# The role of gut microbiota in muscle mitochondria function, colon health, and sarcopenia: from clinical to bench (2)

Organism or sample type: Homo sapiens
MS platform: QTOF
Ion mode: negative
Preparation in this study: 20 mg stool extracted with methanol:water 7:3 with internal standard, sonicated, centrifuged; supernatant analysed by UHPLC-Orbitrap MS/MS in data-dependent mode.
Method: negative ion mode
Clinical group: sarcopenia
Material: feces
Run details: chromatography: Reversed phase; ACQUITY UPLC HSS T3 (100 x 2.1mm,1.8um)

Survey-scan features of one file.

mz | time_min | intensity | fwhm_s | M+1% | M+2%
319.114 | 0.82 | 4.2e2 | 3 | - | -
311.097 | 0.82 | 3.9e2 | 5 | - | -
143.035 | 0.82 | 3.9e2 | 3 | - | -
223.081 | 0.82 | 3.6e2 | 2 | - | -
251.077 | 0.83 | 1.2e3 | 4 | - | -
175.061 | 0.83 | 1.2e3 | 3 | - | -
256.059 | 0.83 | 1.1e3 | 6 | - | -
288.118 | 0.83 | 1.0e3 | 3 | - | -
110.959 | 0.83 | 9.4e2 | 3 | - | -
155.035 | 0.83 | 7.8e2 | 3 | - | -
94.030 | 0.83 | 7.6e2 | 4 | - | -
302.135 | 0.83 | 6.6e2 | 2 | - | -
108.046 | 0.83 | 6.0e2 | 4 | - | -
84.046 | 0.83 | 5.6e2 | 4 | - | -
136.992 | 0.83 | 5.1e2 | 2 | - | -
138.067 | 0.83 | 4.8e2 | 2 | - | -
275.125 | 0.83 | 4.7e2 | 5 | - | -
182.056 | 0.83 | 4.0e2 | 3 | - | -
383.118 | 0.83 | 4.0e2 | 2 | - | -
180.030 | 0.83 | 3.8e2 | 3 | - | -
213.089 | 0.83 | 3.7e2 | 2 | - | -
93.046 | 0.84 | 1.1e3 | 2 | - | -
221.067 | 0.84 | 1.1e3 | 3 | - | -
177.040 | 0.84 | 1.1e3 | 3 | - | -
156.030 | 0.84 | 1.1e3 | 2 | - | -
262.093 | 0.84 | 9.9e2 | 3 | - | -
73.030 | 0.84 | 9.8e2 | 3 | - | -
173.046 | 0.84 | 9.3e2 | 3 | - | -
258.109 | 0.84 | 8.9e2 | 3 | - | -
112.041 | 0.84 | 8.9e2 | 3 | - | -
137.036 | 0.84 | 8.6e2 | 3 | - | -
231.098 | 0.84 | 8.3e2 | 4 | - | -
249.061 | 0.84 | 7.9e2 | 3 | - | -
281.087 | 0.84 | 6.8e2 | 4 | - | -
305.135 | 0.84 | 6.6e2 | 4 | - | -
356.146 | 0.84 | 6.2e2 | 2 | - | -
258.061 | 0.84 | 5.4e2 | 4 | - | -
371.155 | 0.84 | 4.8e2 | 2 | - | -
105.020 | 0.84 | 4.7e2 | 5 | - | -
247.084 | 0.84 | 4.6e2 | 2 | - | -
99.009 | 0.84 | 4.2e2 | 4 | - | -
246.101 | 0.84 | 4.0e2 | 3 | - | -
335.062 | 0.84 | 3.9e2 | 2 | - | -
300.119 | 0.84 | 3.8e2 | 2 | - | -
276.108 | 0.84 | 3.5e2 | 2 | - | -
252.073 | 0.84 | 1.3e3 | 2 | - | -
175.025 | 0.84 | 1.3e3 | 3 | - | -
103.040 | 0.84 | 1.2e3 | 3 | - | -
289.140 | 0.84 | 1.1e3 | 2 | - | -
435.126 | 0.84 | 1.1e3 | 2 | - | -
230.067 | 0.84 | 1.1e3 | 3 | - | -
256.092 | 0.84 | 9.8e2 | 4 | - | -
260.078 | 0.84 | 9.6e2 | 4 | - | -
305.087 | 0.84 | 9.0e2 | 3 | - | -
275.083 | 0.84 | 8.6e2 | 4 | - | -
207.051 | 0.84 | 8.6e2 | 3 | - | -
278.125 | 0.84 | 8.3e2 | 3 | - | -
359.074 | 0.84 | 8.2e2 | 3 | - | -
290.087 | 0.84 | 8.1e2 | 4 | - | -
131.035 | 0.84 | 7.7e2 | 5 | - | -
216.089 | 0.84 | 7.3e2 | 3 | - | -
263.077 | 0.84 | 7.3e2 | 3 | - | -
293.088 | 0.84 | 7.2e2 | 4 | - | -
190.072 | 0.84 | 7.2e2 | 4 | - | -
163.061 | 0.84 | 6.6e2 | 5 | - | -
235.081 | 0.84 | 6.5e2 | 3 | - | -
308.098 | 0.84 | 6.4e2 | 3 | - | -
306.084 | 0.84 | 6.1e2 | 2 | - | -
231.051 | 0.84 | 6.1e2 | 2 | - | -
303.120 | 0.84 | 6.1e2 | 4 | - | -
321.082 | 0.84 | 5.7e2 | 2 | - | -
307.102 | 0.84 | 5.6e2 | 2 | - | -
205.072 | 0.84 | 5.5e2 | 2 | - | -
243.098 | 0.84 | 5.2e2 | 2 | - | -
259.022 | 0.84 | 5.1e2 | 15 | - | -
307.067 | 0.84 | 5.0e2 | 3 | - | -
218.103 | 0.84 | 5.0e2 | 3 | - | -
206.049 | 0.84 | 4.5e2 | 2 | - | -
286.100 | 0.84 | 4.4e2 | 2 | - | -
399.149 | 0.84 | 4.2e2 | 2 | - | -
295.100 | 0.84 | 4.2e2 | 3 | - | -
278.088 | 0.84 | 4.1e2 | 2 | - | -
291.072 | 0.84 | 4.1e2 | 3 | - | -
267.071 | 0.84 | 4.0e2 | 4 | - | -
339.092 | 0.84 | 3.9e2 | 2 | - | -
309.081 | 0.84 | 3.9e2 | 2 | - | -
127.040 | 0.84 | 3.7e2 | 4 | - | -
265.091 | 0.84 | 3.5e2 | 3 | - | -
322.113 | 0.84 | 3.5e2 | 5 | - | -
345.090 | 0.84 | 3.1e2 | 2 | - | -
315.080 | 0.84 | 3.0e2 | 3 | - | -
279.071 | 0.84 | 2.9e2 | 2 | - | -
317.098 | 0.85 | 1.2e3 | 2 | - | -
233.066 | 0.85 | 1.2e3 | 3 | - | -
272.078 | 0.85 | 1.1e3 | 4 | - | -
216.051 | 0.85 | 1.0e3 | 3 | - | -
287.076 | 0.85 | 9.9e2 | 3 | - | -
270.074 | 0.85 | 9.6e2 | 3 | - | -
155.010 | 0.85 | 9.5e2 | 2 | - | -
215.056 | 0.85 | 8.8e2 | 3 | - | -
218.066 | 0.85 | 7.9e2 | 4 | - | -
271.083 | 0.85 | 7.8e2 | 4 | - | -
219.051 | 0.85 | 7.7e2 | 4 | - | -
227.064 | 0.85 | 7.7e2 | 2 | - | -
80.966 | 0.85 | 7.2e2 | 4 | - | -
203.058 | 0.85 | 6.7e2 | 2 | - | -
117.020 | 0.85 | 6.4e2 | 4 | - | -
217.039 | 0.85 | 6.4e2 | 2 | - | -
229.078 | 0.85 | 6.3e2 | 3 | - | -
232.084 | 0.85 | 6.0e2 | 6 | - | -
228.097 | 0.85 | 5.7e2 | 3 | - | -
259.083 | 0.85 | 5.6e2 | 3 | - | -
248.078 | 0.85 | 5.0e2 | 2 | - | -
97.030 | 0.85 | 4.9e2 | 4 | - | -
386.093 | 0.85 | 4.6e2 | 2 | - | -
955.968 | 0.85 | 4.0e2 | 3 | - | -
314.062 | 0.85 | 3.9e2 | 3 | - | -
320.097 | 0.85 | 3.7e2 | 2 | - | -
124.041 | 0.85 | 3.4e2 | 3 | - | -
302.090 | 0.85 | 3.1e2 | 2 | - | -
170.046 | 0.86 | 8.8e2 | 4 | - | -
160.062 | 0.86 | 8.5e2 | 5 | - | -
185.046 | 0.86 | 8.4e2 | 5 | - | -
189.040 | 0.86 | 6.8e2 | 2 | - | -
277.092 | 0.86 | 5.8e2 | 2 | - | -
279.038 | 0.86 | 5.6e2 | 3 | - | -
186.041 | 0.86 | 5.4e2 | 4 | - | -
159.030 | 0.86 | 4.7e2 | 3 | - | -
98.026 | 0.86 | 3.9e2 | 4 | - | -
344.040 | 0.86 | 3.3e2 | 2 | - | -
100.077 | 0.87 | 1.0e3 | 2 | - | -
148.044 | 0.87 | 6.5e2 | 5 | - | -
126.057 | 0.87 | 4.8e2 | 4 | - | -
273.033 | 0.87 | 3.3e2 | 7 | - | -
180.067 | 0.88 | 9.4e2 | 5 | - | -
199.062 | 0.88 | 6.6e2 | 2 | - | -
173.013 | 0.89 | 5.0e2 | 3 | - | -
176.981 | 0.89 | 4.3e2 | 2 | - | -
286.023 | 0.89 | 3.5e2 | 2 | - | -
192.958 | 0.89 | 7.0e2 | 3 | - | -
178.951 | 0.89 | 6.6e2 | 6 | - | -
204.000 | 0.89 | 5.5e2 | 3 | - | -
162.940 | 0.89 | 4.8e2 | 4 | - | -
210.038 | 0.89 | 3.7e2 | 6 | - | -
285.108 | 0.89 | 3.6e2 | 3 | - | -
219.978 | 0.90 | 1.1e3 | 4 | - | -
169.018 | 0.90 | 6.7e2 | 4 | - | -
108.021 | 0.90 | 4.7e2 | 5 | - | -
291.988 | 0.91 | 6.7e2 | 12 | - | -
119.947 | 0.91 | 4.6e2 | 4 | - | -
186.077 | 0.92 | 6.9e2 | 3 | - | -
222.952 | 0.92 | 2.8e2 | 3 | - | -
194.928 | 0.93 | 1.2e3 | 9 | - | -
201.957 | 0.93 | 2.4e2 | 5 | - | -
116.928 | 0.94 | 3.2e2 | 5 | - | -
197.904 | 0.94 | 3.2e2 | 4 | - | -
269.914 | 0.95 | 4.8e2 | 9 | - | -
981.016 | 0.95 | 3.3e2 | 13 | - | -
323.975 | 0.96 | 2.5e2 | 4 | - | -
122.894 | 0.97 | 4.9e2 | 4 | - | -
308.006 | 0.97 | 4.3e2 | 5 | - | -
216.909 | 0.97 | 3.9e2 | 3 | - | -
163.062 | 0.99 | 3.8e2 | 2 | - | -
230.067 | 0.99 | 3.4e2 | 8 | - | -
184.064 | 0.99 | 1.1e3 | 9 | - | -
201.077 | 0.99 | 7.3e2 | 4 | - | -
199.062 | 0.99 | 4.4e2 | 14 | - | -
133.051 | 1.00 | 8.0e2 | 6 | - | -
119.037 | 1.01 | 3.7e2 | 6 | - | -
130.943 | 1.02 | 5.2e2 | 12 | - | -
165.912 | 1.03 | 5.6e2 | 13 | - | -
294.974 | 1.03 | 3.4e2 | 3 | - | -
245.113 | 1.03 | 3.0e2 | 3 | - | -
169.017 | 1.03 | 2.6e2 | 2 | - | -
225.932 | 1.04 | 4.6e2 | 12 | - | -
288.119 | 1.05 | 4.1e2 | 4 | - | -
216.910 | 1.07 | 4.3e2 | 4 | - | -
137.036 | 1.08 | 1.2e3 | 2 | - | -
257.819 | 1.08 | 1.1e3 | 4 | - | -
192.958 | 1.08 | 3.9e2 | 6 | - | -
255.821 | 1.09 | 1.2e3 | 4 | - | -
384.934 | 1.09 | 4.1e2 | 111 | - | -
125.874 | 1.09 | 1.1e3 | 3 | - | -
201.802 | 1.09 | 8.8e2 | 2 | - | -
187.108 | 1.09 | 7.6e2 | 4 | - | -
127.871 | 1.09 | 6.8e2 | 3 | - | -
177.845 | 1.09 | 6.3e2 | 2 | - | -
122.894 | 1.09 | 4.7e2 | 5 | - | -
259.816 | 1.09 | 4.2e2 | 3 | - | -
1036.992 | 1.09 | 2.9e2 | 8 | - | -
176.837 | 1.10 | 9.1e2 | 1 | - | -
178.834 | 1.10 | 7.9e2 | 2 | - | -
258.109 | 1.10 | 4.7e2 | 5 | - | -
244.129 | 1.10 | 4.5e2 | 2 | - | -
217.119 | 1.11 | 7.2e2 | 2 | - | -
348.897 | 1.11 | 6.0e2 | 3 | - | -
435.127 | 1.11 | 5.5e2 | 2 | - | -
173.093 | 1.11 | 5.5e2 | 2 | - | -
116.929 | 1.11 | 4.7e2 | 38 | - | -
386.091 | 1.11 | 4.5e2 | 2 | - | -
321.104 | 1.11 | 4.1e2 | 2 | - | -
148.044 | 1.12 | 1.2e3 | 3 | - | -
82.954 | 1.12 | 9.2e2 | 4 | - | -
289.140 | 1.12 | 7.8e2 | 2 | - | -
214.072 | 1.12 | 7.1e2 | 2 | - | -
260.114 | 1.12 | 6.8e2 | 2 | - | -
97.960 | 1.12 | 6.2e2 | 21 | - | -
191.056 | 1.12 | 4.9e2 | 3 | - | -
87.009 | 1.12 | 4.1e2 | 4 | - | -
227.065 | 1.12 | 3.4e2 | 3 | - | -
252.073 | 1.13 | 1.2e3 | 3 | - | -
245.114 | 1.13 | 9.5e2 | 5 | - | -
133.051 | 1.13 | 6.1e2 | 2 | - | -
230.067 | 1.13 | 5.0e2 | 4 | - | -
81.954 | 1.13 | 4.9e2 | 2 | - | -
238.072 | 1.13 | 4.8e2 | 6 | - | -
234.098 | 1.13 | 4.7e2 | 2 | - | -
277.092 | 1.13 | 4.1e2 | 2 | - | -
94.031 | 1.13 | 4.1e2 | 2 | - | -
126.056 | 1.13 | 4.0e2 | 2 | - | -
272.077 | 1.13 | 3.9e2 | 5 | - | -
198.086 | 1.13 | 3.9e2 | 3 | - | -
203.056 | 1.13 | 3.9e2 | 4 | - | -
300.119 | 1.13 | 3.1e2 | 4 | - | -
292.103 | 1.14 | 1.1e3 | 3 | - | -
233.067 | 1.14 | 5.7e2 | 2 | - | -
142.051 | 1.14 | 5.5e2 | 5 | - | -
202.072 | 1.14 | 4.7e2 | 3 | - | -
173.045 | 1.14 | 4.5e2 | 10 | - | -
305.087 | 1.14 | 3.9e2 | 3 | - | -
218.067 | 1.14 | 3.3e2 | 2 | - | -
169.018 | 1.14 | 5.6e2 | 2 | - | -
281.035 | 1.14 | 5.0e2 | 2 | - | -
200.056 | 1.15 | 7.4e2 | 6 | - | -
344.039 | 1.15 | 5.2e2 | 3 | - | -
341.030 | 1.15 | 4.3e2 | 2 | - | -
317.098 | 1.16 | 5.7e2 | 5 | - | -
375.105 | 1.16 | 4.8e2 | 2 | - | -
399.150 | 1.16 | 4.3e2 | 3 | - | -
402.124 | 1.16 | 4.1e2 | 3 | - | -
165.913 | 1.16 | 3.3e2 | 2 | - | -
514.892 | 1.16 | 2.7e2 | 8 | - | -
221.845 | 1.17 | 6.1e2 | 3 | - | -
393.893 | 1.17 | 4.2e2 | 10 | - | -
291.989 | 1.17 | 3.3e2 | 4 | - | -
173.082 | 1.18 | 6.5e2 | 3 | - | -
259.129 | 1.18 | 5.9e2 | 8 | - | -
163.061 | 1.18 | 4.1e2 | 5 | - | -
219.978 | 1.18 | 2.9e2 | 3 | - | -
186.077 | 1.19 | 7.9e2 | 3 | - | -
299.889 | 1.19 | 5.2e2 | 3 | - | -
294.974 | 1.19 | 4.5e2 | 3 | - | -
260.023 | 1.19 | 4.3e2 | 11 | - | -
161.045 | 1.19 | 5.5e2 | 15 | - | -
111.045 | 1.19 | 3.9e2 | 2 | - | -
85.030 | 1.19 | 3.0e2 | 2 | - | -
184.062 | 1.20 | 1.0e3 | 3 | - | -
198.040 | 1.20 | 5.5e2 | 7 | - | -
263.912 | 1.20 | 4.0e2 | 2 | - | -
260.002 | 1.20 | 3.0e2 | 2 | - | -
190.071 | 1.20 | 2.9e2 | 2 | - | -
216.909 | 1.21 | 4.3e2 | 5 | - | -
151.887 | 1.22 | 3.1e2 | 10 | - | -
230.067 | 1.22 | 3.1e2 | 5 | - | -
127.871 | 1.23 | 9.7e2 | 28 | - | -
240.994 | 1.23 | 9.5e2 | 5 | - | -
159.066 | 1.23 | 3.4e2 | 5 | - | -
285.880 | 1.24 | 1.0e3 | 4 | - | -
116.018 | 1.24 | 8.1e2 | 7 | - | -
296.007 | 1.24 | 6.9e2 | 3 | - | -
120.038 | 1.24 | 5.8e2 | 6 | - | -
325.941 | 1.24 | 5.7e2 | 4 | - | -
265.078 | 1.24 | 5.2e2 | 3 | - | -
206.022 | 1.24 | 4.9e2 | 4 | - | -
221.987 | 1.24 | 4.6e2 | 5 | - | -
271.923 | 1.24 | 4.5e2 | 5 | - | -
193.816 | 1.24 | 3.3e2 | 4 | - | -
251.988 | 1.24 | 3.3e2 | 4 | - | -
147.976 | 1.24 | 3.2e2 | 2 | - | -
119.034 | 1.24 | 2.7e2 | 5 | - | -
279.858 | 1.25 | 1.2e3 | 4 | - | -
99.009 | 1.25 | 1.1e3 | 4 | - | -
256.960 | 1.25 | 4.6e2 | 4 | - | -
277.860 | 1.26 | 9.9e2 | 5 | - | -
243.881 | 1.26 | 8.3e2 | 5 | - | -
281.857 | 1.26 | 4.6e2 | 4 | - | -
261.053 | 1.26 | 4.5e2 | 2 | - | -
158.847 | 1.26 | 3.8e2 | 3 | - | -
327.938 | 1.26 | 3.5e2 | 2 | - | -
172.062 | 1.26 | 2.8e2 | 4 | - | -
285.108 | 1.27 | 5.0e2 | 5 | - | -
197.068 | 1.27 | 3.4e2 | 3 | - | -
142.051 | 1.28 | 3.3e2 | 6 | - | -
135.031 | 1.28 | 5.8e2 | 5 | - | -
124.041 | 1.28 | 2.9e2 | 3 | - | -
224.093 | 1.28 | 2.9e2 | 3 | - | -
227.066 | 1.29 | 6.9e2 | 4 | - | -
254.069 | 1.29 | 5.7e2 | 5 | - | -
229.071 | 1.29 | 3.0e2 | 9 | - | -
311.134 | 1.30 | 7.2e2 | 5 | - | -
165.042 | 1.30 | 4.8e2 | 3 | - | -
147.067 | 1.30 | 4.3e2 | 3 | - | -
94.030 | 1.30 | 4.1e2 | 8 | - | -
981.016 | 1.30 | 3.6e2 | 17 | - | -
288.072 | 1.30 | 3.3e2 | 2 | - | -
59.015 | 1.30 | 3.2e2 | 10 | - | -
227.904 | 1.31 | 1.1e3 | 4 | - | -
214.018 | 1.31 | 6.2e2 | 4 | - | -
153.032 | 1.31 | 6.1e2 | 3 | - | -
150.042 | 1.31 | 4.9e2 | 5 | - | -
229.902 | 1.31 | 4.6e2 | 7 | - | -
201.124 | 1.31 | 4.1e2 | 3 | - | -
153.066 | 1.33 | 3.3e2 | 3 | - | -
115.041 | 1.33 | 2.9e2 | 4 | - | -
220.061 | 1.33 | 7.0e2 | 4 | - | -
183.078 | 1.35 | 3.7e2 | 3 | - | -
129.056 | 1.35 | 3.6e2 | 17 | - | -
157.863 | 1.35 | 3.5e2 | 19 | - | -
208.097 | 1.36 | 4.8e2 | 3 | - | -
110.985 | 1.36 | 3.2e2 | 4 | - | -
184.885 | 1.37 | 4.4e2 | 2 | - | -
116.018 | 1.38 | 3.4e2 | 2 | - | -
197.903 | 1.39 | 5.0e2 | 40 | - | -
514.892 | 1.39 | 2.8e2 | 10 | - | -
103.921 | 1.40 | 1.1e3 | 65 | - | -
177.845 | 1.42 | 7.5e2 | 15 | - | -
216.909 | 1.42 | 4.3e2 | 20 | - | -
1036.989 | 1.42 | 2.4e2 | 5 | - | -
125.036 | 1.43 | 1.3e3 | 5 | - | -
243.897 | 1.43 | 5.3e2 | 11 | - | -
135.032 | 1.43 | 5.2e2 | 6 | - | -
181.838 | 1.43 | 3.6e2 | 6 | - | -
110.985 | 1.44 | 3.5e2 | 4 | - | -
176.837 | 1.45 | 1.2e3 | 66 | - | -
210.900 | 1.45 | 4.9e2 | 31 | - | -
145.862 | 1.45 | 3.8e2 | 14 | - | -
245.895 | 1.45 | 3.5e2 | 9 | - | -
158.082 | 1.45 | 3.2e2 | 2 | - | -
215.140 | 1.46 | 5.1e2 | 7 | - | -
167.882 | 1.46 | 4.0e2 | 27 | - | -
115.004 | 1.46 | 3.6e2 | 10 | - | -
223.847 | 1.47 | 6.7e2 | 65 | - | -
115.040 | 1.47 | 5.0e2 | 8 | - | -
158.847 | 1.47 | 4.7e2 | 139 | - | -
203.886 | 1.47 | 4.6e2 | 12 | - | -
981.015 | 1.48 | 3.0e2 | 6 | - | -
198.906 | 1.48 | 3.0e2 | 12 | - | -
270.109 | 1.48 | 7.7e2 | 6 | - | -
124.891 | 1.48 | 3.9e2 | 17 | - | -
201.834 | 1.48 | 3.1e2 | 2 | - | -
211.072 | 1.49 | 1.2e3 | 7 | - | -
266.089 | 1.49 | 7.7e2 | 5 | - | -
495.169 | 1.49 | 4.7e2 | 4 | - | -
146.939 | 1.49 | 3.4e2 | 10 | - | -
184.886 | 1.50 | 4.3e2 | 10 | - | -
239.931 | 1.53 | 1.2e3 | 6 | - | -
202.861 | 1.53 | 7.8e2 | 6 | - | -
182.897 | 1.53 | 5.0e2 | 7 | - | -
219.881 | 1.53 | 4.3e2 | 6 | - | -
241.900 | 1.53 | 4.3e2 | 4 | - | -
393.893 | 1.53 | 3.6e2 | 23 | - | -
200.863 | 1.54 | 1.2e3 | 6 | - | -
271.939 | 1.54 | 1.1e3 | 4 | - | -
331.960 | 1.54 | 8.3e2 | 4 | - | -
277.905 | 1.54 | 7.9e2 | 6 | - | -
263.975 | 1.54 | 6.9e2 | 4 | - | -
309.913 | 1.54 | 5.5e2 | 4 | - | -
241.928 | 1.54 | 5.2e2 | 5 | - | -
295.983 | 1.54 | 4.2e2 | 2 | - | -
356.004 | 1.54 | 3.5e2 | 2 | - | -
299.952 | 1.54 | 3.2e2 | 2 | - | -
175.061 | 1.54 | 3.0e2 | 3 | - | -
275.907 | 1.55 | 8.9e2 | 6 | - | -
307.916 | 1.55 | 7.1e2 | 4 | - | -
255.858 | 1.55 | 7.1e2 | 6 | - | -
267.074 | 1.55 | 3.8e2 | 7 | - | -
273.935 | 1.55 | 3.7e2 | 3 | - | -
242.905 | 1.55 | 3.3e2 | 4 | - | -
182.046 | 1.56 | 1.2e3 | 7 | - | -
257.077 | 1.56 | 5.5e2 | 6 | - | -
138.056 | 1.57 | 5.7e2 | 10 | - | -
189.041 | 1.58 | 5.1e2 | 8 | - | -
108.046 | 1.58 | 5.0e2 | 4 | - | -
254.067 | 1.60 | 4.0e2 | 15 | - | -
194.928 | 1.62 | 1.0e3 | 32 | - | -
179.841 | 1.63 | 7.1e2 | 67 | - | -
181.839 | 1.63 | 3.3e2 | 12 | - | -
232.975 | 1.63 | 3.8e2 | 15 | - | -
185.875 | 1.63 | 3.6e2 | 11 | - | -
245.896 | 1.63 | 3.3e2 | 5 | - | -
283.068 | 1.64 | 4.4e2 | 9 | - | -
186.856 | 1.64 | 3.8e2 | 43 | - | -
193.816 | 1.64 | 3.3e2 | 9 | - | -
195.933 | 1.65 | 4.7e2 | 29 | - | -
145.862 | 1.65 | 4.3e2 | 44 | - | -
225.930 | 1.67 | 8.5e2 | 65 | - | -
119.948 | 1.67 | 3.1e2 | 3 | - | -
184.885 | 1.68 | 5.2e2 | 6 | - | -
245.894 | 1.68 | 3.3e2 | 3 | - | -
303.119 | 1.68 | 5.0e2 | 3 | - | -
